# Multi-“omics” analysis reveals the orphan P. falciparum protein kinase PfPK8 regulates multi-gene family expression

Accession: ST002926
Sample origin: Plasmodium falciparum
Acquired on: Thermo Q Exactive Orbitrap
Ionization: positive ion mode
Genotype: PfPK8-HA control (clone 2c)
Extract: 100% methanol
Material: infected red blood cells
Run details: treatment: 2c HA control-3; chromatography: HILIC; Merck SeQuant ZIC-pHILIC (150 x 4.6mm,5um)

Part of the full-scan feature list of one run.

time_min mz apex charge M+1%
3.60 817.576 2.1e6 - -
3.60 780.574 1.9e6 - -
3.61 792.574 2.8e7 1 43
3.61 790.558 2.5e7 - -
3.61 601.517 4.2e6 1 44
3.61 775.547 3.1e6 1 67
3.61 599.502 2.6e6 1 46
3.61 842.589 2.4e6 1 55
3.61 773.532 2.2e6 - -
3.61 88.064 1.6e6 - -
3.61 841.577 1.5e6 - -
3.61 625.517 1.5e6 1 43
3.61 87.840 1.5e6 - -
3.61 771.517 1.4e6 1 63
3.63 766.559 2.8e7 - -
3.63 814.558 9.4e6 1 47
3.63 749.532 3.9e6 1 50
3.63 85.173 1.7e6 - -
3.64 778.560 2.2e6 1 39
3.64 747.516 2.0e6 1 47
3.66 788.543 1.8e7 1 47
3.66 764.543 1.6e7 1 45
3.66 762.528 9.1e6 1 44
3.66 603.532 6.6e6 1 41
3.66 816.572 4.9e6 - -
3.66 795.591 3.1e6 - -
3.66 840.574 2.9e6 - -
3.66 573.486 1.7e6 1 45
3.67 767.562 1.3e7 - -
3.67 791.562 1.0e7 - -
3.67 577.517 8.8e6 1 46
3.67 786.527 7.5e6 1 48
3.67 575.502 4.2e6 1 40
3.67 784.511 2.0e6 - -
3.67 752.543 1.6e6 1 41
3.67 738.527 1.5e6 1 39
3.71 810.527 3.9e6 - -
3.72 812.543 9.2e6 1 48
3.72 838.557 3.3e6 1 50
3.72 836.542 3.1e6 1 61
3.74 605.547 2.7e6 - -
3.77 811.531 2.1e6 - -
3.77 1030.803 1.6e6 1 65
3.80 760.203 1.4e7 1 69
3.80 688.180 9.0e6 1 45
3.80 908.242 6.7e6 1 88
3.80 882.605 2.6e6 1 49
3.80 700.240 2.5e6 1 64
3.80 774.258 2.0e6 1 75
3.80 880.590 2.0e6 1 51
3.80 628.213 1.7e6 - -
3.80 878.574 1.6e6 1 48
3.81 612.556 2.5e7 1 39
3.81 638.571 2.4e7 1 42
3.81 636.555 1.9e7 1 43
3.81 634.540 1.6e7 1 44
3.81 610.540 1.2e7 1 43
3.81 834.222 1.0e7 1 76
3.81 608.524 4.8e6 1 46
3.81 661.559 4.8e6 - -
3.81 658.540 4.5e6 1 55
3.81 626.220 3.0e6 - -
3.81 584.525 2.5e6 1 36
3.81 684.556 2.1e6 1 43
3.81 598.540 1.8e6 - -
3.81 664.585 1.7e6 - -
3.81 624.555 1.6e6 1 39
3.81 854.574 1.5e6 1 53
3.83 656.524 1.4e6 - -
3.84 610.184 1.8e7 1 58
3.84 686.183 1.8e7 1 63
3.84 536.165 1.6e7 1 51
3.86 612.161 1.6e7 1 56
3.86 684.203 1.5e7 1 64
3.86 660.555 1.2e7 - -
3.86 640.586 1.2e7 1 35
3.86 662.570 5.6e6 1 44
3.86 632.524 5.2e6 1 58
3.86 982.263 4.8e6 1 80
3.86 339.288 2.8e6 1 28
3.86 626.571 2.4e6 1 43
3.86 627.220 1.8e6 - -
3.86 1059.276 1.7e6 1 52
3.88 758.222 9.5e6 1 71
3.88 538.145 8.0e6 - -
3.88 686.571 3.8e6 1 54
3.88 552.196 3.2e6 1 54
3.88 1056.283 2.9e6 - -
3.88 688.585 2.6e6 1 52
3.88 478.178 1.8e6 1 46
3.88 670.467 1.5e6 1 43
3.88 586.539 1.4e6 - -
3.89 539.141 4.5e6 - -
3.89 906.259 3.3e6 - -
3.89 540.141 3.3e6 1 45
3.89 980.278 2.2e6 1 92
3.91 907.259 3.1e6 - -
3.92 832.240 4.9e6 1 76
3.92 1057.282 2.6e6 1 91
3.92 832.585 2.6e6 1 53
